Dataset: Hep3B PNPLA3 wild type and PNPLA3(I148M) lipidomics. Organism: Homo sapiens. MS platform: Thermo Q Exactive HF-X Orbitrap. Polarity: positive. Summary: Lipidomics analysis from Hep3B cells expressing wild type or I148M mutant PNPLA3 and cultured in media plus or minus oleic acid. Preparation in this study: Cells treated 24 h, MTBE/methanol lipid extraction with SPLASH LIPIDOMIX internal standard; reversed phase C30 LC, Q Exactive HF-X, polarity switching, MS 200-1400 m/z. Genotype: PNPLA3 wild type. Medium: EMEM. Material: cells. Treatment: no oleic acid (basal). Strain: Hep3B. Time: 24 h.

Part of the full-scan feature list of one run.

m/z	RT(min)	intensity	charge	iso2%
524.503	11.24	1.9e6	-	-
1594.104	11.24	1.2e6	-	-
575.503	11.26	6.1e6	-	-
762.580	11.26	2.9e6	-	-
1476.084	11.26	2.2e6	-	-
734.668	11.27	3.4e6	-	-
746.444	11.27	3.1e6	-	-
1502.037	11.27	2.3e6	1	-
1574.114	11.27	2.1e6	-	-
1493.124	11.29	2.3e6	-	-
860.616	11.30	2.3e6	-	-
1568.158	11.30	2.1e6	-	-
302.788	11.30	1.2e6	-	-
758.465	11.31	3.3e6	2	-
1649.082	11.31	1.2e6	1	-
1619.110	11.33	2.2e6	1	79
341.305	11.33	2.1e6	-	-
1791.148	11.34	5.5e6	1	71
909.545	11.34	3.3e6	1	-
1775.126	11.34	2.7e6	-	-
788.518	11.36	3.0e6	-	-
760.373	11.36	2.3e6	-	-
1671.141	11.37	2.4e6	1	-
772.778	11.37	2.2e6	-	-
1648.135	11.37	1.6e6	-	-
1657.113	11.37	1.3e6	-	-
1576.123	11.37	1.0e6	-	-
1507.092	11.39	4.1e6	-	-
753.489	11.40	2.9e6	-	-
765.728	11.40	2.9e6	-	-
850.559	11.40	2.2e6	-	-
339.289	11.40	1.1e6	-	-
1550.114	11.42	4.5e6	1	52
913.580	11.42	4.1e6	1	-
750.535	11.42	4.1e6	1	-
1527.110	11.42	3.3e6	-	-
802.606	11.42	2.1e6	-	-
800.544	11.42	1.6e6	-	-
1679.112	11.42	1.3e6	-	-
736.585	11.42	1.0e6	-	-
